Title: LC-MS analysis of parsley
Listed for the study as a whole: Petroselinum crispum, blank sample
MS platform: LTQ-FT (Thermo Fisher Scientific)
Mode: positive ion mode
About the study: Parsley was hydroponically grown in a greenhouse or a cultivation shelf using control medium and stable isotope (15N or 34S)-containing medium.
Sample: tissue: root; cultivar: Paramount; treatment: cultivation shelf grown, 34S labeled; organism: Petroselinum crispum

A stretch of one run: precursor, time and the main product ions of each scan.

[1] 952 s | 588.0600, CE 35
m/z (Th)	RelativeIntensity
275.159	0.06
305.212	0.05
306.125	0.06
334.870	0.05
363.958	0.04
382.159	0.12
390.174	0.05
395.148	0.37
396.057	0.07
407.086	0.14
408.103	0.19
425.072	0.34
425.990	0.28
455.286	0.05
544.063	1.00
569.095	0.09

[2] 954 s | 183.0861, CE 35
m/z (Th)	RelativeIntensity
129.010	0.11
141.816	0.06
146.922	0.63
159.979	0.04
164.936	1.00

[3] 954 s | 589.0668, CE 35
m/z (Th)	RelativeIntensity
276.998	0.12
307.043	0.20
319.025	0.04
336.976	0.08
366.972	0.24
390.969	0.12
397.068	0.16
409.038	0.52
427.009	1.00
544.184	0.04
571.156	0.04

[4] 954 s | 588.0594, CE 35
m/z (Th)	RelativeIntensity
272.194	0.04
382.010	0.04
395.181	0.34
407.135	0.12
408.081	0.08
425.055	0.21
426.013	0.30
455.300	0.04
544.119	1.00

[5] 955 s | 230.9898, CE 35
m/z (Th)	RelativeIntensity
113.916	0.15
125.089	0.10
141.897	0.28
143.022	0.77
157.046	0.12
167.942	0.31
168.865	0.15
183.994	0.43
184.916	0.71
186.039	0.08
187.014	0.14
194.069	0.11
202.045	0.10
203.129	0.39
212.032	0.56
213.103	1.00
214.018	0.18
216.011	0.74

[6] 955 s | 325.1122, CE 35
m/z (Th)	RelativeIntensity
268.148	1.00
269.233	0.19

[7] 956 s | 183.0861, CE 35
m/z (Th)	RelativeIntensity
68.903	0.04
110.987	0.04
128.956	0.11
141.884	0.07
146.907	0.62
164.919	1.00

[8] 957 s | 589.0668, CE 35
m/z (Th)	RelativeIntensity
277.009	0.09
307.027	0.18
336.853	0.07
367.008	0.23
391.043	0.14
397.016	0.26
409.086	0.58
427.106	1.00
571.049	0.08

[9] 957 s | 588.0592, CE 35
m/z (Th)	RelativeIntensity
305.253	0.08
306.014	0.06
365.110	0.06
365.942	0.05
380.136	0.09
382.027	0.15
395.110	0.59
396.150	0.12
407.129	0.32
408.040	0.14
425.032	0.59
426.059	0.33
487.954	0.05
544.172	1.00
569.960	0.10

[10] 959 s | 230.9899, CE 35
m/z (Th)	RelativeIntensity
113.981	0.35
142.022	0.46
143.104	0.58
147.006	0.13
157.969	0.25
158.970	0.26
168.009	0.50
168.917	0.21
170.978	0.15
183.964	0.96
184.916	0.82
186.986	0.13
189.224	0.10
190.006	0.15
203.034	0.30
212.196	0.82
213.181	1.00
216.035	0.22

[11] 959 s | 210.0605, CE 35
m/z (Th)	RelativeIntensity
174.890	0.05
192.939	1.00

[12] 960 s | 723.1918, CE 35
m/z (Th)	RelativeIntensity
381.143	0.57
500.859	1.00

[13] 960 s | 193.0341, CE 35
m/z (Th)	RelativeIntensity
146.854	0.41
156.988	0.07
165.094	0.06
174.897	1.00

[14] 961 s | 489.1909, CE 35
m/z (Th)	RelativeIntensity
147.065	0.36
342.230	1.00
355.013	0.54
377.227	0.94
425.472	0.59
471.488	0.47
480.048	0.59

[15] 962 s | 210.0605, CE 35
m/z (Th)	RelativeIntensity
174.933	0.06
192.898	1.00

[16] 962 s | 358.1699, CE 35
m/z (Th)	RelativeIntensity
209.005	0.09
217.030	0.04
240.999	0.04
294.901	1.00
312.280	0.07
327.007	0.04
336.912	0.12
340.345	0.73
340.961	0.49
346.795	0.04
347.895	0.10

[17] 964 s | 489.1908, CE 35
m/z (Th)	RelativeIntensity
147.017	0.67
188.938	0.83
355.039	0.50
359.177	0.56
373.145	0.56
396.664	0.56
432.211	0.45
443.321	0.51
470.937	1.00

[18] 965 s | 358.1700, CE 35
m/z (Th)	RelativeIntensity
113.034	0.05
208.784	0.11
225.894	0.05
237.278	0.08
258.730	0.32
286.065	0.05
294.971	1.00
312.077	0.04
314.671	0.05
315.998	0.05
338.823	0.10
340.088	0.61
340.933	0.63

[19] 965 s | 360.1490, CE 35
m/z (Th)	RelativeIntensity
133.110	0.05
186.976	0.08
229.192	0.07
255.108	0.05
271.043	0.20
280.248	0.21
290.150	0.06
294.332	0.07
306.743	0.05
307.951	0.09
316.993	0.06
324.938	0.16
325.821	0.83
329.219	0.05
331.041	0.11
341.212	0.05
342.860	0.78
343.864	1.00

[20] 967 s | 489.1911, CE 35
m/z (Th)	RelativeIntensity
259.254	0.44
344.893	0.35
401.069	0.31
471.175	1.00

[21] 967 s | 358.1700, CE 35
m/z (Th)	RelativeIntensity
114.923	0.09
168.899	0.04
196.120	0.05
209.115	0.06
229.259	0.04
269.737	0.05
294.169	0.20
295.035	1.00
339.991	0.24
340.766	0.90

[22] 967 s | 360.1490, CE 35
m/z (Th)	RelativeIntensity
163.129	0.06
193.220	0.13
197.949	0.07
228.201	0.12
228.996	0.04
255.187	0.07
258.983	0.05
272.767	0.09
276.979	0.14
280.179	0.09
288.802	0.09
290.236	0.07
301.125	0.05
320.242	0.07
324.916	0.42
325.785	0.99
343.402	1.00
344.128	0.77

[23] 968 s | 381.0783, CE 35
m/z (Th)	RelativeIntensity
163.975	0.05
201.028	0.46
201.934	0.12
215.177	0.05
216.254	0.07
219.079	0.26
219.951	0.05
234.962	0.06
253.038	0.64
279.317	0.05
285.707	0.08
302.103	0.05
307.134	0.07
336.217	0.13
338.023	0.73
345.898	0.07
364.095	1.00

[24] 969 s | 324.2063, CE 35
m/z (Th)	RelativeIntensity
268.148	1.00

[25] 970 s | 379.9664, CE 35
m/z (Th)	RelativeIntensity
335.962	1.00

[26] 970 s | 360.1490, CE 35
m/z (Th)	RelativeIntensity
132.937	0.06
164.068	0.09
180.216	0.06
195.004	0.10
270.818	0.24
274.098	0.04
280.286	0.35
287.856	0.05
289.951	0.11
294.140	0.05
296.181	0.06
314.959	0.14
317.309	0.13
324.808	0.23
325.805	0.96
342.961	1.00
343.934	0.64
352.162	0.11

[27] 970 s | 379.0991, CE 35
m/z (Th)	RelativeIntensity
129.046	0.11
157.095	0.07
266.151	0.07
273.124	0.13
275.123	0.15
282.933	0.24
289.329	0.07
290.878	0.06
297.681	0.08
305.349	0.50
313.118	0.06
316.939	0.06
333.091	0.07
334.129	0.09
335.099	0.24
342.879	0.08
347.081	0.07
360.965	1.00

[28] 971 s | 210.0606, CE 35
m/z (Th)	RelativeIntensity
174.909	0.06
192.865	1.00

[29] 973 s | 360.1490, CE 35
m/z (Th)	RelativeIntensity
198.081	0.05
288.939	0.10
306.970	0.10
324.810	1.00
342.171	0.17
342.962	0.69

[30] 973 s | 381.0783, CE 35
m/z (Th)	RelativeIntensity
200.945	0.18
219.049	0.23
275.003	0.09
319.081	0.11
336.016	0.17
337.084	0.22
345.053	0.08
363.027	1.00

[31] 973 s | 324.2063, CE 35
m/z (Th)	RelativeIntensity
268.149	1.00

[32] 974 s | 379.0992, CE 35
m/z (Th)	RelativeIntensity
245.139	0.07
297.350	0.19
308.289	0.06
314.168	0.12
319.120	0.05
335.317	0.23
338.124	0.04
360.399	0.13
361.110	1.00

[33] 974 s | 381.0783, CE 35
m/z (Th)	RelativeIntensity
200.975	0.20
201.971	0.07
216.105	0.07
218.024	0.06
219.049	0.13
220.010	0.05
235.080	0.07
253.148	0.24
278.014	0.05
307.266	0.05
320.256	0.04
337.055	0.08
338.017	0.32
346.082	0.08
363.916	1.00

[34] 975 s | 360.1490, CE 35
m/z (Th)	RelativeIntensity
180.054	0.05
276.716	0.04
288.963	0.14
306.813	0.10
324.762	1.00
342.763	0.89

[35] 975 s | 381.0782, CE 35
m/z (Th)	RelativeIntensity
201.037	0.20
219.014	0.18
274.932	0.09
319.057	0.10
335.965	0.19
337.055	0.23
345.087	0.13
363.007	1.00

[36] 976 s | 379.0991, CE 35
m/z (Th)	RelativeIntensity
181.901	0.07
182.974	0.08
188.847	0.07
225.960	0.08
249.721	0.09
262.116	0.07
273.043	0.07
288.868	0.21
305.222	0.50
312.098	0.08
335.179	0.22
361.030	1.00

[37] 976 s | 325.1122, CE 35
m/z (Th)	RelativeIntensity
268.134	1.00
269.175	0.18

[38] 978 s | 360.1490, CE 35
m/z (Th)	RelativeIntensity
179.947	0.05
197.986	0.08
276.821	0.06
288.910	0.17
306.885	0.13
324.327	0.17
324.991	1.00
342.113	0.18
342.938	0.86

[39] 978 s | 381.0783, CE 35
m/z (Th)	RelativeIntensity
200.999	0.23
219.000	0.25
275.025	0.07
291.025	0.05
318.996	0.12
335.932	0.20
337.063	0.24
345.077	0.11
362.938	1.00

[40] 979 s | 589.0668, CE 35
m/z (Th)	RelativeIntensity
276.936	0.06
306.969	0.19
336.893	0.07
367.012	0.17
373.126	0.04
391.092	0.12
396.456	0.08
397.104	0.21
409.105	0.62
425.856	0.04
427.043	1.00
571.176	0.07

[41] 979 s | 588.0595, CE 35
m/z (Th)	RelativeIntensity
275.008	0.08
365.269	0.07
366.086	0.09
382.203	0.07
395.185	1.00
396.020	0.29
407.184	0.14
408.252	0.06
419.105	0.05
425.285	0.35
426.069	0.27
544.083	1.00

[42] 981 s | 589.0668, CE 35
m/z (Th)	RelativeIntensity
277.024	0.11
306.905	0.13
336.934	0.08
367.044	0.22
391.099	0.09
396.095	0.06
397.027	0.27
409.004	0.51
427.078	1.00
571.274	0.05

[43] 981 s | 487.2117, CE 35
m/z (Th)	RelativeIntensity
282.785	0.94
353.241	1.00
389.150	1.00
469.031	0.69

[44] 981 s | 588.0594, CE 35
m/z (Th)	RelativeIntensity
365.051	0.19
366.297	0.06
381.955	0.27
395.128	1.00
396.140	0.31
407.131	0.20
408.108	0.13
425.126	0.27
426.066	0.38
454.269	0.05
455.084	0.10
455.779	0.05
471.256	0.06
525.581	0.06
544.190	0.84
569.680	0.04

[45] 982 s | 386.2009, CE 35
m/z (Th)	RelativeIntensity
121.046	0.35
175.073	0.24
258.762	1.00
281.933	0.90
287.007	0.30
295.145	0.49
335.023	0.71
340.383	0.33
342.126	0.41
343.115	0.30
344.819	0.27
367.291	0.30
367.940	0.33

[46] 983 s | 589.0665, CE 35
m/z (Th)	RelativeIntensity
276.972	0.10
307.025	0.22
319.174	0.05
336.817	0.05
366.910	0.18
390.994	0.12
396.285	0.04
397.100	0.27
409.091	0.64
427.047	1.00
570.984	0.10

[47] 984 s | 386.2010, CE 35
m/z (Th)	RelativeIntensity
161.146	0.26
240.135	0.40
261.986	0.26
277.026	0.20
281.053	0.29
282.271	1.00
284.056	0.40
295.077	0.29
295.908	0.37
297.883	0.46
339.403	0.58
345.026	0.63
368.199	0.43

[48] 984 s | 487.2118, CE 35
m/z (Th)	RelativeIntensity
279.125	0.63
293.104	0.47
352.956	0.58
439.367	0.90
469.224	1.00

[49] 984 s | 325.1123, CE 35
m/z (Th)	RelativeIntensity
268.152	1.00
269.138	0.17

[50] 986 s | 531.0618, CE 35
m/z (Th)	RelativeIntensity
277.046	0.20
306.959	0.18
309.037	0.05
336.773	0.11
369.073	0.17
397.035	1.00

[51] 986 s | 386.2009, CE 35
m/z (Th)	RelativeIntensity
297.925	0.48
314.212	0.67
318.929	0.39
327.405	0.20
339.974	0.32
344.990	0.69
364.033	0.15
367.396	0.33
368.061	1.00

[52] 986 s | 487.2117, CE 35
m/z (Th)	RelativeIntensity
147.133	0.19
349.109	0.23
353.085	0.19
359.160	0.21
396.782	1.00
469.169	0.19

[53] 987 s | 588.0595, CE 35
m/z (Th)	RelativeIntensity
317.191	0.10
366.101	0.07
382.206	0.15
395.117	1.00
396.051	0.19
408.039	0.06
425.161	0.24
426.066	0.36
544.170	0.98
579.280	0.06

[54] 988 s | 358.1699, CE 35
m/z (Th)	RelativeIntensity
208.878	0.10
258.808	0.41
294.876	1.00
340.709	0.78

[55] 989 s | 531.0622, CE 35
m/z (Th)	RelativeIntensity
277.053	0.19
306.924	0.26
308.906	0.07
336.863	0.10
369.062	0.21
378.995	0.04
397.027	1.00

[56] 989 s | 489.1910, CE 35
m/z (Th)	RelativeIntensity
315.210	0.80
360.315	0.87
458.891	0.75
471.619	1.00

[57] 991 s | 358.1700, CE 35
m/z (Th)	RelativeIntensity
114.865	0.07
258.756	0.30
294.828	1.00
340.133	0.14
340.916	0.52

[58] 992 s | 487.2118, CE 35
m/z (Th)	RelativeIntensity
353.201	0.24
355.120	1.00
359.976	0.78
445.118	0.31
470.931	0.84

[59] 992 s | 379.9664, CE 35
m/z (Th)	RelativeIntensity
336.059	1.00

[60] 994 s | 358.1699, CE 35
m/z (Th)	RelativeIntensity
149.902	0.04
178.853	0.08
208.785	0.17
295.081	1.00
340.206	0.43
340.931	0.76

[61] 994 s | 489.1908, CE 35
m/z (Th)	RelativeIntensity
354.302	0.64
355.680	0.72
356.932	1.00
360.317	0.64
384.041	0.64
471.071	0.97

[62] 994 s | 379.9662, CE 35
m/z (Th)	RelativeIntensity
336.037	1.00

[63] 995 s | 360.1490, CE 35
m/z (Th)	RelativeIntensity
181.050	0.06
227.213	0.08
245.055	0.12
256.013	0.10
271.096	0.21
277.751	0.07
280.216	0.74
280.866	0.09
291.298	0.06
295.676	0.06
307.070	0.07
315.190	0.16
316.868	0.10
326.125	0.32
331.136	0.06
332.879	0.06
343.239	1.00
344.028	0.71

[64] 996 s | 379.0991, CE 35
m/z (Th)	RelativeIntensity
147.925	0.04
181.089	0.20
217.148	0.05
227.257	0.08
263.014	0.07
273.154	0.06
289.085	0.07
290.911	0.07
292.056	0.09
305.290	0.12
314.199	0.27
316.279	0.08
334.305	0.17
335.125	0.09
350.942	0.17
361.122	1.00

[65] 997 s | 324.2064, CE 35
m/z (Th)	RelativeIntensity
268.149	1.00

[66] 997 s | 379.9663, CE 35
m/z (Th)	RelativeIntensity
335.987	1.00

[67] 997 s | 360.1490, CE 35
m/z (Th)	RelativeIntensity
133.046	0.04
211.102	0.11
212.971	0.10
229.168	0.20
269.136	0.04
271.131	0.21
277.132	0.05
280.171	0.85
299.265	0.05
314.821	0.04
316.273	0.07
316.988	0.05
325.405	0.73
326.075	0.86
328.947	0.04
343.074	1.00
343.975	0.68

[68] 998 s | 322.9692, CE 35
m/z (Th)	RelativeIntensity
129.996	0.18
232.869	0.28
261.029	1.00
276.902	0.33
277.960	0.18
279.038	0.28
287.016	0.31
304.352	0.07
305.032	0.79

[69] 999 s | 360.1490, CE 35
m/z (Th)	RelativeIntensity
162.991	0.04
179.994	0.10
276.317	0.04
288.968	0.18
306.377	0.05
307.003	0.12
324.386	0.28
325.033	0.97
341.200	0.06
342.284	0.23
342.949	1.00

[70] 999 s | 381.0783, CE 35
m/z (Th)	RelativeIntensity
201.011	0.15
218.990	0.12
274.903	0.10
319.119	0.10
335.948	0.08
337.049	0.21
345.138	0.13
362.359	0.05
362.962	1.00

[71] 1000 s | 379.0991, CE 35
m/z (Th)	RelativeIntensity
108.858	0.05
148.087	0.06
280.935	0.05
288.274	0.06
312.103	0.08
338.004	0.06
343.010	0.20
355.386	0.07
361.017	1.00
366.225	0.06

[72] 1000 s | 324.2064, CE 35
m/z (Th)	RelativeIntensity
268.126	1.00

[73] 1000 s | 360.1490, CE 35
m/z (Th)	RelativeIntensity
179.155	0.06
179.986	0.05
220.239	0.05
226.947	0.24
271.028	0.12
280.131	0.84
307.737	0.07
315.017	0.11
317.225	0.09
325.245	0.32
326.089	0.40
341.793	0.11
343.022	1.00
343.860	0.87

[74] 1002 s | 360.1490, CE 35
m/z (Th)	RelativeIntensity
126.946	0.06
198.044	0.07
288.990	0.16
307.011	0.08
324.380	0.22
325.017	0.80
341.904	0.15
342.916	1.00
